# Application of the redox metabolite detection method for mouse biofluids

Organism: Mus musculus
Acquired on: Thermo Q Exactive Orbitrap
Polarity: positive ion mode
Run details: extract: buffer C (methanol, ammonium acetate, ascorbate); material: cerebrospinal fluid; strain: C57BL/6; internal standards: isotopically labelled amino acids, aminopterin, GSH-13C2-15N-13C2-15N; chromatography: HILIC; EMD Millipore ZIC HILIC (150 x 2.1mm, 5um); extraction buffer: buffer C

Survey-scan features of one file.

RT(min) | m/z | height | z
4.66 | 242.066 | 5.5e4 | -
4.69 | 203.055 | 5.6e4 | -
4.69 | 253.179 | 3.5e4 | -
4.69 | 278.087 | 3.5e4 | -
4.69 | 144.175 | 2.5e4 | -
4.71 | 260.076 | 4.9e4 | -
4.71 | 654.565 | 4.0e4 | -
4.71 | 115.063 | 3.2e4 | -
4.71 | 535.264 | 2.7e4 | -
4.71 | 846.752 | 2.7e4 | -
4.71 | 208.191 | 2.7e4 | -
4.71 | 118.065 | 2.4e4 | -
4.74 | 210.133 | 7.1e4 | -
4.74 | 227.125 | 6.0e4 | -
4.74 | 460.065 | 5.6e4 | -
4.74 | 240.142 | 3.7e4 | -
4.74 | 177.055 | 3.3e4 | -
4.74 | 370.431 | 3.3e4 | -
4.74 | 286.117 | 3.1e4 | -
4.74 | 853.800 | 3.0e4 | -
4.74 | 242.284 | 3.0e4 | -
4.74 | 929.833 | 2.9e4 | -
4.74 | 362.210 | 2.9e4 | -
4.74 | 865.801 | 2.7e4 | -
4.74 | 139.087 | 2.3e4 | -
4.74 | 376.305 | 2.2e4 | -
4.74 | 126.103 | 2.1e4 | -
4.76 | 206.066 | 9.0e4 | -
4.76 | 166.072 | 6.5e4 | -
4.76 | 218.139 | 4.6e4 | -
4.76 | 244.190 | 4.2e4 | -
4.76 | 136.048 | 3.7e4 | -
4.76 | 169.122 | 3.4e4 | -
4.76 | 246.061 | 3.1e4 | -
4.76 | 115.112 | 3.0e4 | -
4.76 | 196.126 | 2.8e4 | -
4.76 | 165.113 | 2.7e4 | -
4.76 | 112.039 | 2.3e4 | -
4.76 | 239.128 | 2.3e4 | -
4.79 | 476.150 | 3.3e4 | -
4.79 | 600.468 | 2.8e4 | -
4.79 | 140.107 | 2.4e4 | -
4.79 | 293.195 | 2.1e4 | -
4.81 | 121.084 | 4.9e4 | -
4.84 | 453.054 | 1.1e5 | -
4.84 | 220.077 | 4.5e4 | -
4.84 | 439.085 | 4.2e4 | -
4.84 | 252.159 | 3.1e4 | -
4.84 | 464.144 | 3.1e4 | -
4.84 | 792.705 | 2.2e4 | -
4.86 | 242.222 | 7.4e4 | -
4.86 | 140.079 | 3.9e4 | -
4.86 | 366.098 | 2.9e4 | -
4.89 | 285.071 | 7.1e4 | -
4.91 | 111.081 | 6.4e4 | -
4.91 | 118.086 | 5.6e4 | -
4.91 | 289.040 | 3.1e4 | -
4.91 | 297.069 | 2.7e4 | -
4.91 | 471.105 | 2.7e4 | -
4.91 | 185.117 | 2.5e4 | -
4.91 | 107.070 | 2.1e4 | -
4.94 | 128.101 | 1.3e5 | -
4.94 | 453.075 | 9.5e4 | -
4.94 | 475.036 | 3.7e4 | -
4.94 | 291.252 | 3.7e4 | -
4.94 | 158.090 | 2.9e4 | -
4.94 | 612.181 | 2.8e4 | -
4.94 | 768.704 | 2.1e4 | -
4.96 | 214.253 | 4.5e4 | -
4.96 | 285.200 | 3.2e4 | -
4.96 | 481.044 | 2.8e4 | -
4.96 | 929.833 | 2.5e4 | -
4.99 | 157.061 | 1.1e5 | -
4.99 | 432.096 | 5.6e4 | -
4.99 | 318.081 | 5.3e4 | -
4.99 | 249.108 | 2.5e4 | -
4.99 | 183.149 | 2.4e4 | -
4.99 | 418.106 | 2.4e4 | -
4.99 | 176.106 | 2.3e4 | -
4.99 | 439.382 | 2.2e4 | -
5.01 | 309.227 | 4.4e4 | -
5.01 | 144.065 | 3.3e4 | -
5.01 | 287.087 | 3.2e4 | -
5.01 | 188.129 | 2.9e4 | -
5.01 | 337.143 | 2.6e4 | -
5.01 | 166.050 | 2.6e4 | -
5.01 | 109.101 | 2.4e4 | -
5.01 | 220.182 | 2.3e4 | -
5.01 | 229.199 | 2.2e4 | -
5.04 | 229.154 | 4.2e4 | -
5.04 | 759.220 | 3.5e4 | -
5.06 | 308.279 | 4.1e4 | -
5.06 | 301.139 | 3.9e4 | -
5.06 | 143.107 | 3.1e4 | -
5.06 | 143.040 | 2.9e4 | -
5.06 | 334.337 | 2.8e4 | -
5.06 | 278.269 | 2.8e4 | -
5.06 | 289.103 | 2.7e4 | -
5.06 | 535.265 | 2.7e4 | -
5.09 | 261.121 | 2.4e4 | -
5.11 | 187.071 | 4.7e4 | -
5.11 | 588.446 | 4.6e4 | -
5.11 | 89.071 | 4.2e4 | -
5.11 | 122.096 | 3.1e4 | -
5.11 | 422.383 | 3.0e4 | -
5.11 | 352.123 | 2.8e4 | -
5.11 | 510.311 | 2.8e4 | -
5.11 | 169.061 | 2.6e4 | -
5.11 | 196.126 | 2.5e4 | -
5.11 | 665.465 | 2.5e4 | -
5.11 | 191.111 | 2.5e4 | -
5.11 | 255.108 | 2.2e4 | -
5.14 | 141.066 | 5.8e4 | -
5.14 | 215.066 | 5.7e4 | -
5.14 | 289.273 | 3.7e4 | -
5.14 | 189.073 | 3.3e4 | -
5.14 | 198.112 | 3.1e4 | -
5.14 | 87.055 | 2.8e4 | -
5.14 | 212.164 | 2.5e4 | -
5.16 | 274.103 | 5.2e4 | -
5.16 | 273.253 | 3.8e4 | -
5.16 | 685.202 | 3.5e4 | -
5.16 | 91.054 | 3.1e4 | -
5.16 | 183.101 | 3.0e4 | -
5.19 | 102.055 | 1.3e5 | -
5.19 | 172.141 | 2.8e4 | -
5.19 | 212.149 | 2.4e4 | -
5.21 | 138.043 | 9.8e4 | -
5.21 | 148.025 | 6.4e4 | -
5.21 | 137.040 | 4.4e4 | -
5.21 | 137.051 | 4.0e4 | -
5.21 | 122.060 | 3.2e4 | -
5.21 | 752.513 | 3.1e4 | -
5.21 | 187.108 | 2.9e4 | -
5.21 | 433.109 | 2.7e4 | -
5.21 | 252.034 | 2.6e4 | -
5.21 | 242.284 | 2.6e4 | -
5.24 | 112.050 | 1.2e5 | -
5.24 | 143.154 | 7.6e4 | -
5.24 | 228.098 | 4.0e4 | -
5.24 | 295.066 | 4.0e4 | -
5.24 | 141.051 | 3.0e4 | -
5.24 | 362.211 | 2.7e4 | -
5.24 | 293.195 | 2.5e4 | -
5.24 | 158.190 | 2.5e4 | -
5.24 | 166.107 | 2.4e4 | -
5.26 | 202.071 | 2.9e4 | -
5.26 | 200.055 | 2.6e4 | -
5.26 | 166.071 | 2.3e4 | -
5.29 | 250.092 | 1.0e5 | -
5.29 | 295.149 | 5.6e4 | -
5.29 | 179.064 | 3.8e4 | -
5.29 | 251.070 | 2.7e4 | -
5.29 | 333.299 | 2.5e4 | -
5.29 | 461.272 | 2.4e4 | -
5.31 | 214.071 | 8.5e4 | -
5.31 | 272.074 | 8.2e4 | -
5.31 | 280.162 | 3.1e4 | -
5.31 | 277.237 | 2.7e4 | -
5.34 | 175.002 | 6.3e4 | -
5.34 | 211.169 | 3.1e4 | -
5.34 | 612.181 | 2.8e4 | -
5.34 | 287.221 | 2.7e4 | -
5.34 | 417.376 | 2.3e4 | -
5.34 | 686.200 | 2.0e4 | -
5.36 | 155.081 | 1.2e5 | -
5.36 | 444.331 | 7.2e4 | -
5.36 | 101.060 | 3.8e4 | -
5.36 | 74.060 | 2.5e4 | -
5.39 | 122.096 | 2.6e4 | -
5.39 | 600.467 | 2.4e4 | -
5.41 | 186.185 | 3.2e4 | -
5.41 | 203.143 | 2.4e4 | -
5.44 | 425.287 | 2.0e4 | -
5.47 | 117.139 | 1.2e5 | -
5.47 | 111.055 | 7.7e4 | -
5.47 | 129.066 | 7.4e4 | -
5.47 | 137.071 | 4.0e4 | -
5.47 | 178.035 | 3.5e4 | -
5.47 | 131.118 | 3.5e4 | -
5.47 | 471.105 | 3.4e4 | -
5.47 | 708.512 | 2.3e4 | -
5.49 | 165.062 | 3.2e4 | -
5.49 | 284.331 | 3.2e4 | -
5.49 | 120.089 | 2.6e4 | -
5.49 | 99.055 | 2.5e4 | -
5.49 | 183.149 | 2.3e4 | -
5.52 | 464.144 | 2.7e4 | -
5.52 | 425.364 | 2.3e4 | -
5.52 | 549.412 | 2.2e4 | -
5.54 | 261.121 | 4.4e4 | -
5.54 | 621.439 | 4.0e4 | -
5.54 | 319.284 | 2.5e4 | -
5.54 | 135.080 | 2.5e4 | -
5.54 | 227.175 | 2.2e4 | -
5.57 | 138.116 | 6.1e4 | -
5.57 | 521.381 | 4.6e4 | -
5.57 | 190.050 | 4.6e4 | -
5.57 | 493.349 | 3.7e4 | -
5.57 | 121.072 | 3.1e4 | -
